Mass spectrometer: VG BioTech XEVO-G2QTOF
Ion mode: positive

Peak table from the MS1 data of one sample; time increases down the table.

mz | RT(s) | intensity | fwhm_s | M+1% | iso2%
635.404 | 656 | 4.0e2 | 1 | - | -
614.475 | 656 | 2.9e2 | 1 | - | -
411.212 | 656 | 2.8e2 | 1 | - | -
235.133 | 657 | 3.2e2 | 3 | - | -
421.352 | 657 | 5.9e2 | 4 | - | -
547.362 | 657 | 4.2e2 | 2 | - | -
102.125 | 657 | 3.1e2 | 1 | - | -
137.134 | 657 | 3.7e2 | 1 | - | -
282.252 | 657 | 3.4e2 | 3 | - | -
279.231 | 657 | 6.9e2 | 7 | - | -
128.104 | 657 | 3.0e2 | 1 | - | -
570.466 | 657 | 3.2e2 | 1 | - | -
482.405 | 657 | 5.4e2 | 3 | 24 | -
438.388 | 657 | 3.9e2 | 2 | - | -
526.432 | 657 | 4.7e2 | 3 | - | -
102.128 | 657 | 4.2e2 | 3 | - | -
465.375 | 657 | 3.7e2 | 1 | - | -
338.345 | 657 | 3.0e2 | 1 | - | -
265.256 | 657 | 3.9e2 | 1 | - | -
269.249 | 657 | 3.7e2 | 5 | - | -
124.086 | 657 | 3.6e2 | 1 | - | -
182.987 | 657 | 2.7e2 | 1 | - | -
265.251 | 658 | 5.4e2 | 1 | - | -
421.350 | 658 | 4.4e2 | 3 | - | -
295.225 | 658 | 3.3e2 | 1 | - | -
235.137 | 658 | 2.9e2 | 1 | - | -
293.212 | 658 | 2.8e2 | 1 | - | -
591.376 | 658 | 2.8e2 | 2 | - | -
503.338 | 658 | 6.1e2 | 1 | - | -
352.316 | 658 | 3.4e2 | 1 | - | -
526.422 | 658 | 3.4e2 | 1 | - | -
151.096 | 658 | 3.0e2 | 5 | - | -
378.338 | 658 | 3.3e2 | 1 | - | -
466.408 | 658 | 3.1e2 | 2 | - | -
237.219 | 658 | 3.0e2 | 1 | - | -
255.230 | 658 | 6.3e2 | 1 | - | -
547.349 | 658 | 3.7e2 | 1 | - | -
504.331 | 658 | 2.9e2 | 1 | - | -
225.166 | 658 | 3.8e2 | 1 | - | -
268.083 | 658 | 3.4e2 | 2 | - | -
338.341 | 658 | 5.2e2 | 2 | - | -
422.386 | 658 | 3.7e2 | 2 | - | -
153.139 | 658 | 3.2e2 | 1 | - | -
187.126 | 659 | 2.9e2 | 2 | - | -
503.346 | 659 | 3.4e2 | 1 | - | -
181.124 | 659 | 3.0e2 | 2 | - | -
459.312 | 659 | 6.6e2 | 2 | - | -
333.300 | 659 | 6.4e2 | 3 | - | -
265.252 | 659 | 5.5e2 | 1 | - | -
124.087 | 659 | 4.4e2 | 3 | - | -
130.161 | 659 | 3.3e2 | 1 | - | -
295.225 | 659 | 2.7e2 | 1 | - | -
549.176 | 659 | 4.1e2 | 2 | - | -
225.169 | 659 | 3.5e2 | 1 | - | -
547.358 | 659 | 3.5e2 | 2 | - | -
635.422 | 659 | 3.0e2 | 2 | - | -
297.236 | 660 | 2.9e2 | 1 | - | -
459.306 | 660 | 4.7e2 | 2 | - | -
100.075 | 660 | 4.3e2 | 2 | - | -
236.139 | 660 | 3.5e2 | 1 | - | -
482.412 | 660 | 3.2e2 | 1 | - | -
268.081 | 660 | 3.0e2 | 1 | - | -
207.159 | 660 | 2.7e2 | 2 | - | -
297.243 | 660 | 5.2e2 | 2 | - | -
711.369 | 660 | 3.3e2 | 1 | 30 | -
526.429 | 660 | 3.0e2 | 1 | - | -
223.992 | 660 | 2.7e2 | 1 | - | -
153.126 | 660 | 4.1e2 | 1 | - | -
182.961 | 660 | 3.1e2 | 2 | - | -
371.255 | 660 | 4.4e2 | 2 | - | -
187.128 | 660 | 3.2e2 | 2 | - | -
503.344 | 660 | 3.1e2 | 1 | - | -
182.984 | 661 | 3.0e2 | 5 | - | -
254.155 | 661 | 3.1e2 | 4 | - | -
102.128 | 661 | 5.0e2 | 4 | - | -
295.227 | 661 | 3.5e2 | 2 | - | -
268.078 | 661 | 3.8e2 | 1 | - | -
268.266 | 661 | 4.2e2 | 1 | - | -
124.084 | 661 | 3.7e2 | 1 | - | -
187.127 | 661 | 3.1e2 | 1 | - | -
112.090 | 661 | 2.7e2 | 1 | - | -
170.096 | 661 | 3.5e2 | 4 | - | -
279.161 | 661 | 3.5e2 | 1 | - | -
226.184 | 661 | 2.9e2 | 2 | - | -
335.203 | 662 | 3.1e2 | 1 | - | -
421.359 | 662 | 2.8e2 | 1 | - | -
225.167 | 662 | 4.9e2 | 2 | - | -
563.192 | 662 | 3.1e2 | 1 | 50 | -
279.091 | 662 | 3.1e2 | 1 | - | -
356.351 | 662 | 6.0e2 | 2 | 24 | -
268.271 | 662 | 4.1e2 | 1 | - | -
282.252 | 662 | 4.1e2 | 4 | - | -
236.147 | 662 | 3.0e2 | 1 | - | -
187.125 | 662 | 2.9e2 | 1 | - | -
367.191 | 662 | 2.7e2 | 1 | - | -
297.240 | 663 | 4.1e2 | 2 | - | -
591.391 | 663 | 3.5e2 | 1 | - | -
354.408 | 663 | 3.4e2 | 5 | - | -
279.157 | 663 | 2.9e2 | 1 | - | -
293.210 | 663 | 3.8e2 | 2 | - | -
202.181 | 663 | 3.3e2 | 1 | - | -
153.126 | 663 | 3.5e2 | 2 | - | -
295.223 | 663 | 3.3e2 | 1 | - | -
268.264 | 663 | 3.2e2 | 1 | - | -
235.176 | 663 | 3.0e2 | 1 | - | -
112.019 | 664 | 3.7e2 | 1 | - | -
377.329 | 664 | 2.7e2 | 1 | - | -
240.157 | 664 | 5.4e2 | 1 | - | -
268.270 | 664 | 4.7e2 | 2 | - | -
611.315 | 664 | 4.0e2 | 1 | - | -
265.252 | 664 | 3.8e2 | 1 | - | -
236.144 | 664 | 3.5e2 | 1 | - | -
226.182 | 664 | 4.4e2 | 1 | - | -
356.346 | 664 | 3.4e2 | 2 | - | -
235.135 | 664 | 2.8e2 | 1 | - | -
255.231 | 664 | 5.7e2 | 1 | - | -
377.322 | 664 | 4.0e2 | 1 | - | -
295.228 | 664 | 3.4e2 | 3 | - | -
254.157 | 664 | 3.3e2 | 1 | - | -
153.137 | 664 | 4.4e2 | 1 | - | -
315.256 | 665 | 3.1e2 | 1 | - | -
249.257 | 665 | 3.0e2 | 3 | - | -
240.160 | 665 | 6.3e2 | 1 | - | -
335.197 | 665 | 2.7e2 | 1 | - | -
295.220 | 665 | 3.1e2 | 1 | - | -
207.158 | 665 | 3.4e2 | 2 | - | -
315.249 | 665 | 3.0e2 | 2 | - | -
249.254 | 665 | 3.2e2 | 1 | - | -
142.097 | 665 | 3.0e2 | 3 | - | -
297.243 | 665 | 4.3e2 | 2 | - | -
104.109 | 665 | 4.8e2 | 1 | - | -
339.346 | 665 | 4.2e2 | 2 | - | -
226.178 | 665 | 3.9e2 | 1 | - | -
225.168 | 666 | 4.9e2 | 2 | - | -
377.227 | 666 | 4.6e2 | 1 | - | -
620.251 | 666 | 4.0e2 | 1 | - | -
236.143 | 666 | 4.5e2 | 2 | - | -
391.281 | 666 | 3.0e2 | 2 | - | -
293.209 | 666 | 3.9e2 | 0 | 22 | -
409.203 | 666 | 3.4e2 | 1 | - | -
315.253 | 666 | 3.6e2 | 1 | - | -
187.126 | 666 | 3.5e2 | 3 | - | -
153.138 | 666 | 4.8e2 | 2 | - | -
577.203 | 666 | 2.7e2 | 1 | - | -
235.180 | 667 | 3.8e2 | 3 | - | -
110.019 | 667 | 3.6e2 | 1 | - | -
871.557 | 667 | 3.6e2 | 0 | - | -
255.230 | 667 | 3.7e2 | 1 | - | -
170.095 | 667 | 2.8e2 | 3 | - | -
200.164 | 667 | 3.1e2 | 2 | - | -
297.236 | 667 | 2.8e2 | 1 | - | -
102.127 | 667 | 7.1e2 | 4 | - | -
254.157 | 667 | 4.3e2 | 1 | - | -
371.100 | 667 | 3.7e2 | 1 | - | -
130.158 | 667 | 4.8e2 | 8 | - | -
279.092 | 667 | 3.7e2 | 2 | - | -
255.237 | 667 | 3.1e2 | 1 | - | -
268.082 | 667 | 3.0e2 | 3 | - | -
184.987 | 667 | 2.9e2 | 1 | - | -
240.155 | 667 | 4.1e2 | 1 | - | -
415.181 | 667 | 2.8e2 | 1 | - | -
202.181 | 668 | 4.3e2 | 1 | - | -
525.227 | 668 | 3.3e2 | 1 | - | -
871.586 | 668 | 4.0e2 | 1 | - | -
255.231 | 668 | 3.5e2 | 1 | - | -
335.199 | 668 | 2.9e2 | 1 | - | -
251.184 | 668 | 2.8e2 | 2 | - | -
112.084 | 668 | 2.8e2 | 1 | - | -
354.334 | 668 | 3.9e2 | 1 | - | -
187.129 | 668 | 3.5e2 | 1 | - | -
279.230 | 668 | 4.8e2 | 2 | 26 | -
336.324 | 668 | 3.1e2 | 1 | - | -
182.984 | 668 | 2.7e2 | 2 | - | -
124.086 | 668 | 6.2e2 | 3 | - | -
354.339 | 668 | 3.6e2 | 1 | - | -
293.209 | 669 | 4.4e2 | 4 | - | -
267.271 | 669 | 5.1e2 | 1 | - | -
295.227 | 669 | 4.0e2 | 2 | - | -
153.131 | 669 | 4.3e2 | 1 | - | -
283.283 | 669 | 3.6e2 | 1 | - | -
279.238 | 669 | 2.8e2 | 1 | - | -
240.160 | 669 | 6.0e2 | 4 | - | -
282.226 | 669 | 5.3e2 | 2 | - | -
149.025 | 669 | 4.7e2 | 2 | - | -
142.097 | 669 | 4.0e2 | 5 | - | -
200.166 | 669 | 3.1e2 | 1 | - | -
136.021 | 669 | 3.3e2 | 1 | - | -
170.095 | 669 | 3.3e2 | 6 | - | -
235.183 | 669 | 3.9e2 | 3 | - | -
124.083 | 670 | 3.7e2 | 0 | - | -
297.246 | 670 | 3.8e2 | 1 | - | -
338.347 | 670 | 3.7e2 | 1 | - | -
245.114 | 670 | 3.5e2 | 2 | - | -
112.087 | 670 | 3.1e2 | 1 | - | -
225.168 | 670 | 6.2e2 | 6 | - | -
297.242 | 670 | 3.5e2 | 1 | - | -
349.174 | 670 | 2.8e2 | 3 | - | -
289.138 | 670 | 4.6e2 | 1 | - | -
594.293 | 671 | 3.7e2 | 1 | - | -
354.408 | 671 | 2.8e2 | 2 | - | -
